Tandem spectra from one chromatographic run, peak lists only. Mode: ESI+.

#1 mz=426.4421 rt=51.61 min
strong (>30%): 408.476 409.388
weak (<5%): 366.386 384.460

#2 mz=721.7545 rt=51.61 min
strong (>30%): 184.073
medium (5-30%): 185.076 186.077
weak (<5%): 386.275

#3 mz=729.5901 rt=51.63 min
strong (>30%): 184.033 669.594 670.578
medium (5-30%): 545.538 546.637 711.776
weak (<5%): 668.603 671.601

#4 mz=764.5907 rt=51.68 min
strong (>30%): 184.073 624.505
medium (5-30%): 95.085 185.077 339.289 340.292
weak (<5%): 93.070 107.085 109.101 119.085 121.101 131.085 337.273 338.276

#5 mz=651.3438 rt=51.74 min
strong (>30%): 295.283 322.050 633.850 634.482
medium (5-30%): 277.288 341.346 577.587 591.055 591.715 593.554 594.572 595.437 632.850
weak (<5%): 519.541

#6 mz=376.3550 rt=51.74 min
strong (>30%): 376.353
medium (5-30%): 95.085 106.884 358.233 358.340
weak (<5%): 144.936 149.081 181.812 184.187 227.109 231.085 307.001 318.897

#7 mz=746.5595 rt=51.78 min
strong (>30%): 184.055 362.307 687.554
medium (5-30%): 185.019 186.070 385.418 388.312 605.759 622.678 686.797 728.615 729.716
weak (<5%): 547.475 688.793

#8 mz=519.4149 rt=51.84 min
strong (>30%): 501.559
medium (5-30%): 281.202 459.491 461.504 487.526 502.606 503.327 510.954
weak (<5%): 387.297 389.373 393.421 421.417 431.377 463.476

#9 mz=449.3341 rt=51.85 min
strong (>30%): 141.084 142.107 289.193 290.177 291.132 431.426
medium (5-30%): 85.099 143.139 308.241 309.277 389.320 393.171 413.402 433.318

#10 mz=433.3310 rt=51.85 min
strong (>30%): 98.984
medium (5-30%): 123.116 149.023 208.952 210.949
weak (<5%): 95.085 97.101 109.101 111.117 137.132 139.111 212.946 320.918

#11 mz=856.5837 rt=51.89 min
strong (>30%): 184.003 769.582 797.633
medium (5-30%): 601.665 673.689 796.712 838.766 839.614
weak (<5%): 568.323 651.804 751.649 770.495 778.717 798.679

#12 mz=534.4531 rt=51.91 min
strong (>30%): 356.435 516.557
medium (5-30%): 447.451 474.561 476.406 517.594
weak (<5%): 264.311 348.348 357.252 459.822 460.561 475.461 489.501 502.568

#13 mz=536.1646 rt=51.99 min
strong (>30%): 149.045 281.051 299.061 344.976
medium (5-30%): 167.055 221.084 223.063 225.042 239.095 326.965 341.017 359.028 415.036
weak (<5%): 357.391

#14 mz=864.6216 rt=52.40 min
strong (>30%): 733.669
medium (5-30%): 540.619 679.626 732.661 806.674 846.789
weak (<5%): 522.559 598.705 609.706 702.644 734.500 777.590 804.847 832.768

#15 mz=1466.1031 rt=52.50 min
strong (>30%): 732.667 733.677
medium (5-30%): 734.669 746.678 747.678 916.754
weak (<5%): 748.726 915.724 917.795 1406.316 1407.362

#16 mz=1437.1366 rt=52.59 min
strong (>30%): 705.690 732.656 915.739
medium (5-30%): 733.714 746.755 916.728
weak (<5%): 703.751 704.868 719.705 835.878 888.852 917.698

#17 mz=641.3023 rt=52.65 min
strong (>30%): 267.213 624.250
medium (5-30%): 340.020
weak (<5%): 249.216 267.846 622.555

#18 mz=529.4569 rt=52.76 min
strong (>30%): 511.539 512.549
medium (5-30%): 321.377 399.439 403.465 413.475 468.710 471.466 473.491 474.115 476.506 487.527 510.615 521.029

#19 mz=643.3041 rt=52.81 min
strong (>30%): 267.299 626.401
medium (5-30%): 268.264 269.300 340.060 341.203 342.058 624.708 625.739

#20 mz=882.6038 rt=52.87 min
strong (>30%): 184.122 626.654 627.769 795.737 864.756
medium (5-30%): 311.253 625.828 778.736 782.042 806.989 808.888 823.935 824.855 873.831

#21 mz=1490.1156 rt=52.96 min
strong (>30%): 732.647 758.704
medium (5-30%): 746.732 757.967 772.698 915.737 941.707 1431.251
weak (<5%): 733.678 756.695 759.312

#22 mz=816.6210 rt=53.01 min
strong (>30%): 631.695 675.647
medium (5-30%): 184.071 603.771 629.609 630.675 757.625 798.667 799.658
weak (<5%): 633.719 731.746 756.715 758.699

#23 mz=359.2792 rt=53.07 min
strong (>30%): 135.066 247.160 341.384 342.287
medium (5-30%): 117.041 149.063 191.153 275.317 313.271 314.140 315.221 327.317 331.386 340.280

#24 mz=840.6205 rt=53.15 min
strong (>30%): 655.712 699.697
medium (5-30%): 627.758 653.708 654.673 755.735 780.794 822.873
weak (<5%): 585.600 657.638 781.687 782.629 793.769 823.799

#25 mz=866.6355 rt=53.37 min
strong (>30%): 146.981 184.073 598.487
medium (5-30%): 106.891 187.158 261.033 307.264 576.505 597.463 629.341 683.398 707.929 722.513 794.369

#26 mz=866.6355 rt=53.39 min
strong (>30%): 681.696 781.782
medium (5-30%): 683.612 725.693 734.869 735.721 806.528 807.683 808.734 831.776 848.843 849.730
weak (<5%): 653.795 791.825

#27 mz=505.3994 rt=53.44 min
strong (>30%): 487.457
medium (5-30%): 191.218 239.256 281.076 283.122 319.679 417.226 445.426 447.355 449.475 459.543 477.670 488.222 496.949

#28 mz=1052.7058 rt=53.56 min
strong (>30%): 269.247 309.278
medium (5-30%): 281.248 297.278
weak (<5%): 106.884 118.940 185.120 254.736 328.275 440.253 557.385 665.762 799.785 851.196

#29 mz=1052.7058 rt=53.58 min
strong (>30%): 309.289 548.744 1034.746 1035.714
medium (5-30%): 417.453 432.441 584.601 673.859 710.868 829.625 848.674 872.680 1017.381 1021.165

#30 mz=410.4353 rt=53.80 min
strong (>30%): 392.320 393.335
medium (5-30%): 102.116 271.132 283.717 350.430 354.422
weak (<5%): 137.148 351.418 353.348 367.449 373.265 375.410 385.310

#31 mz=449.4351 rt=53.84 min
strong (>30%): 309.262 431.472
medium (5-30%): 239.251 253.217 267.199 281.251 290.161 291.283 295.331 323.294 337.349 351.316 365.442 403.455

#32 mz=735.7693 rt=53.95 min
strong (>30%): 184.073 368.388 369.391
medium (5-30%): 185.076 186.077 387.288
weak (<5%): 187.081 439.193

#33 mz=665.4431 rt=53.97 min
strong (>30%): 184.072 309.277
medium (5-30%): 128.906 171.055 185.076 293.298 310.279 454.699 462.267 482.143 484.382 491.500 642.015 653.247

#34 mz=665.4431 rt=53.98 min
strong (>30%): 609.548 630.617 646.839 647.651 648.639
medium (5-30%): 184.043 309.293 381.411 591.369 605.638 607.037 607.703 608.484 629.555

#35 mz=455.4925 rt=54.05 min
strong (>30%): 395.444 437.379
medium (5-30%): 187.145 381.411 394.479 397.359 399.244 420.495 438.455
weak (<5%): 203.205 218.170 315.311 339.367 367.281

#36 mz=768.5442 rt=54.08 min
strong (>30%): 184.073 627.524
medium (5-30%): 146.981 339.289 340.292 341.295 563.502 585.484 625.518 626.520 709.476 768.550
weak (<5%): 95.085 185.076

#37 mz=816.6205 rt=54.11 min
strong (>30%): 631.672 675.620
medium (5-30%): 184.089 629.765 630.724 757.711 773.649 798.854 799.762
weak (<5%): 603.717 632.465 633.589 718.674

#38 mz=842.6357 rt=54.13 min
strong (>30%): 184.073 311.293
medium (5-30%): 146.981 281.246 305.980
weak (<5%): 109.101 124.999 227.198 228.204 435.925 614.062 659.494 738.888 768.771

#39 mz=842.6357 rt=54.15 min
strong (>30%): 657.724 701.756 783.664
medium (5-30%): 184.057 655.657 656.716 782.797 784.743 824.928
weak (<5%): 227.222 502.565 659.724 810.699 825.762

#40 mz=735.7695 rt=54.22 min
strong (>30%): 184.073
medium (5-30%): 185.076 186.077
weak (<5%): 124.999 187.080 368.388

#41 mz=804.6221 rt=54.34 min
strong (>30%): 745.569 761.553
medium (5-30%): 605.598 621.578 663.584
weak (<5%): 184.016 619.826 681.600 746.503 786.779 787.817

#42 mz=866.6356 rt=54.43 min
strong (>30%): 184.073 598.486
medium (5-30%): 95.085 146.981 158.116 262.046 479.330 618.613 667.559 681.579 683.394 722.476 779.429 781.552

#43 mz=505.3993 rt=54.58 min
strong (>30%): 487.530
medium (5-30%): 283.215 429.515 445.537 449.534 463.547 469.559 477.819 488.473
weak (<5%): 253.273 417.193 462.926 489.125 497.037

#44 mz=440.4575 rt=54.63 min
strong (>30%): 366.372 422.435
weak (<5%): 90.877 93.080 123.118 137.093 192.163 256.167 257.821 277.253 346.330 387.667

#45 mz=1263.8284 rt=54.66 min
strong (>30%): 942.256 970.959 972.941 1176.807 1204.418 1229.035 1246.069
medium (5-30%): 844.969 947.757 968.980 969.887 971.901 1019.133 1234.231

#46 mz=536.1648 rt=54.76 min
strong (>30%): 149.045 281.051 299.061 415.036
medium (5-30%): 167.055 221.084 223.063 239.094 341.017 344.976 359.028
weak (<5%): 225.043 326.965 503.107

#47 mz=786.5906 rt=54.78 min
strong (>30%): 184.043
medium (5-30%): 185.023 743.604
weak (<5%): 186.047 727.643

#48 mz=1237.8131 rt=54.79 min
strong (>30%): 780.960 884.746 931.071 939.906 989.328 995.818 996.654 1007.909 1053.019 1107.808 1159.842 1178.519 1194.624 1220.145

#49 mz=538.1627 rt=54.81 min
strong (>30%): 149.045 281.051 283.048 299.061 300.062 301.058 417.034
medium (5-30%): 151.041 167.055 223.064 282.051 346.973 361.025 416.035

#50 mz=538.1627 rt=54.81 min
strong (>30%): 505.216 521.207
medium (5-30%): 281.095 282.067 283.083 520.304
weak (<5%): 504.423 521.895

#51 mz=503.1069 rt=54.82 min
strong (>30%): 149.044 167.055 281.050 299.061 344.975 415.035
medium (5-30%): 221.083 239.094 326.964 341.017 359.027
weak (<5%): 147.065

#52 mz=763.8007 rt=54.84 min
strong (>30%): 184.073
medium (5-30%): 185.077 186.077 382.403
weak (<5%): 387.287 388.293

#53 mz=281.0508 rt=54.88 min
strong (>30%): 263.289
medium (5-30%): 149.116 179.106 181.235 205.163 206.150 207.142 220.268 221.216 235.281 239.270 245.272 253.082
weak (<5%): 183.199

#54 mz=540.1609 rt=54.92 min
strong (>30%): 149.044 151.041 283.047 299.061 301.058 302.059 303.055 419.031
medium (5-30%): 281.050 285.045 300.061 348.970 417.033 418.035

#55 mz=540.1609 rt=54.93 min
strong (>30%): 507.223 523.220
medium (5-30%): 283.075 285.115 522.281
weak (<5%): 281.077 282.086 284.083 506.332

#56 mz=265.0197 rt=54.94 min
strong (>30%): 132.126 133.134 247.281
medium (5-30%): 123.147 137.126 149.101 163.062 195.191 205.149 207.152 209.106 223.174 246.214 255.006

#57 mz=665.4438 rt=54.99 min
strong (>30%): 609.532 630.666 646.775 647.729 648.776
medium (5-30%): 184.105 281.348 421.456 535.560 589.768 607.646 608.614 629.700 633.686

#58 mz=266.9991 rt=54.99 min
strong (>30%): 95.921 119.925 169.087 199.121 234.966 249.981

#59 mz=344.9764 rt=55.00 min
strong (>30%): 251.976 264.889 279.937

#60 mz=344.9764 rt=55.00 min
strong (>30%): 271.244 326.956 328.300
medium (5-30%): 137.162 159.038 173.795 201.254 227.261 270.200 284.313 288.048 300.303 303.291 309.332

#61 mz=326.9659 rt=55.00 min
strong (>30%): 326.964
medium (5-30%): 233.036
weak (<5%): 98.984 153.069 171.080 215.070 228.091 229.101 251.046 296.916 309.067 311.939 312.941

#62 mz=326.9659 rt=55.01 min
strong (>30%): 251.077
medium (5-30%): 174.917 267.249 295.225 309.324

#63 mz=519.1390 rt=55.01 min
strong (>30%): 149.045 281.050 299.061 415.036
medium (5-30%): 109.101 167.055 221.083 239.094 262.251 326.962 341.016 344.976 359.029
weak (<5%): 210.187

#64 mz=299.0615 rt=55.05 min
strong (>30%): 199.152 211.270 253.235 281.249
medium (5-30%): 167.193 181.103 217.221 221.175 223.193 225.263 240.013 241.230 243.141 282.297

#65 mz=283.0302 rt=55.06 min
strong (>30%): 189.158 253.000 267.013 267.994

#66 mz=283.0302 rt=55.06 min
strong (>30%): 247.162 265.039
medium (5-30%): 89.052 177.173 184.173 195.077 223.124 225.126 266.163 267.086
weak (<5%): 133.112 167.176 173.015 237.232

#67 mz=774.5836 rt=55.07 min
strong (>30%): 385.343 390.346
medium (5-30%): 184.083 185.069 756.698
weak (<5%): 186.079 391.222

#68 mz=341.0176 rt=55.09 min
strong (>30%): 285.329 323.313 325.103
medium (5-30%): 81.046 109.128 129.083 253.220 267.328 281.334 295.356 299.335 305.363 324.205 326.065

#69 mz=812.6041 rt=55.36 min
strong (>30%): 184.090
medium (5-30%): 185.100 186.072 208.006 605.675 627.673 714.712 725.729 753.710 769.589
weak (<5%): 671.632

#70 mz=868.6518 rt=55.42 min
strong (>30%): 307.259 627.825 655.861 683.847 727.793 737.626 810.729 850.657 851.749
medium (5-30%): 613.682 735.850 783.785 808.759 809.925

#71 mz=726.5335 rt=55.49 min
strong (>30%): 362.352 364.347 365.328 366.300 708.669
medium (5-30%): 361.337 363.387 707.675
weak (<5%): 267.329 608.799 666.552 667.736

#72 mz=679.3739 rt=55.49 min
strong (>30%): 455.196 511.259 567.321
medium (5-30%): 95.085 322.013 399.134 623.382
weak (<5%): 97.101 109.101 123.116 184.072 459.264

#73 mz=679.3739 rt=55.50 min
strong (>30%): 623.500
medium (5-30%): 322.060 323.363 567.429 661.790 662.522
weak (<5%): 305.365 511.347 660.905

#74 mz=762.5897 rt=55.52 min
strong (>30%): 184.040
medium (5-30%): 185.025 186.009 719.573
weak (<5%): 402.345 497.326 621.656

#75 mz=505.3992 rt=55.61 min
strong (>30%): 281.105 283.095 417.170 487.518
medium (5-30%): 282.091 343.144 365.412 429.381 431.506 445.491 446.388 449.362 488.483 496.670

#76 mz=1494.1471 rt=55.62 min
strong (>30%): 734.708 760.713
medium (5-30%): 748.715 774.722 917.786 943.750 1435.301
weak (<5%): 733.872 735.668 758.765 759.786 761.639

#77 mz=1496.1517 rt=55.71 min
strong (>30%): 734.722 735.722 760.733 761.723
medium (5-30%): 736.713 748.732 749.745 762.699 774.750 775.748 917.765 918.771 944.773 1436.293

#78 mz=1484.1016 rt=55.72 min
strong (>30%): 734.875 735.757 737.850 748.788 760.775
medium (5-30%): 721.767 736.820 747.160 749.889 758.978 761.901 766.959 907.606 1418.737

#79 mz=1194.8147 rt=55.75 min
strong (>30%): 675.543 729.318 731.564 784.819 785.489 840.828 841.540 897.640
medium (5-30%): 563.419 619.484 787.575 843.556 896.951 953.542

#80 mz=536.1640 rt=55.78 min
strong (>30%): 149.045 281.051 299.061 415.036
medium (5-30%): 167.055 221.084 223.063 239.094 341.017 344.976 359.028
weak (<5%): 225.042 326.965 503.106

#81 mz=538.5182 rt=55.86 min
strong (>30%): 149.044 281.051 283.048 299.061 300.061 301.058 417.033
medium (5-30%): 150.043 151.041 167.055 282.051 346.973 361.025 416.035

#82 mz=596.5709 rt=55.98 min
strong (>30%): 272.221 538.717 578.737 579.619
medium (5-30%): 269.305 508.789 520.630 537.673 540.536 542.862 560.792 561.688 564.852 578.038

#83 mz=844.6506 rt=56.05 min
strong (>30%): 703.672 785.514 826.878
medium (5-30%): 184.152 309.340 587.593 659.686 661.660 786.762 798.619 808.721 827.809
weak (<5%): 504.487 588.535

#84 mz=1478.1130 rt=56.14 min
strong (>30%): 718.686 760.674
medium (5-30%): 716.740 717.694 732.718 744.795 761.791 774.881 943.580
weak (<5%): 734.706 786.774 944.660 1411.880 1419.316

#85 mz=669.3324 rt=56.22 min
strong (>30%): 295.304 652.274
medium (5-30%): 277.318 340.093 650.626

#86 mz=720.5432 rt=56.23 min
strong (>30%): 578.650 579.625
medium (5-30%): 184.032 577.664
weak (<5%): 184.974 580.591

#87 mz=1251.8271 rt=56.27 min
strong (>30%): 518.408 629.731 632.319 675.594 786.856 787.832 877.718 960.927 1122.104 1175.814 1192.201 1220.302 1234.475 1235.917

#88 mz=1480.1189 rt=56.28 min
strong (>30%): 718.679 719.697 720.705 760.755 761.788 762.763
medium (5-30%): 577.747 733.830 734.864 746.057 746.747 774.701 775.785 944.854

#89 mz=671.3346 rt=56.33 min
strong (>30%): 295.297 654.273
medium (5-30%): 277.312 296.337 297.346 340.051 342.118 652.815 654.914
weak (<5%): 341.130

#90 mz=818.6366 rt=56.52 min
strong (>30%): 677.645 760.861
medium (5-30%): 184.105 563.689 633.609 759.751 800.840
weak (<5%): 678.329 758.471 775.810

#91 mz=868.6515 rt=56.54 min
strong (>30%): 613.743 683.796 783.720 810.790 850.856
medium (5-30%): 246.134 478.576 482.439 504.448 685.600 808.736 809.668 836.687 851.847

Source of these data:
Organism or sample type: Homo sapiens
Instrument: LTQ Orbitrap Velos
Method: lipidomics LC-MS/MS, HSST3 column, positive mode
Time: 12 h
Treatment: mock infection (control)
Material: primary lung fibroblasts
Study: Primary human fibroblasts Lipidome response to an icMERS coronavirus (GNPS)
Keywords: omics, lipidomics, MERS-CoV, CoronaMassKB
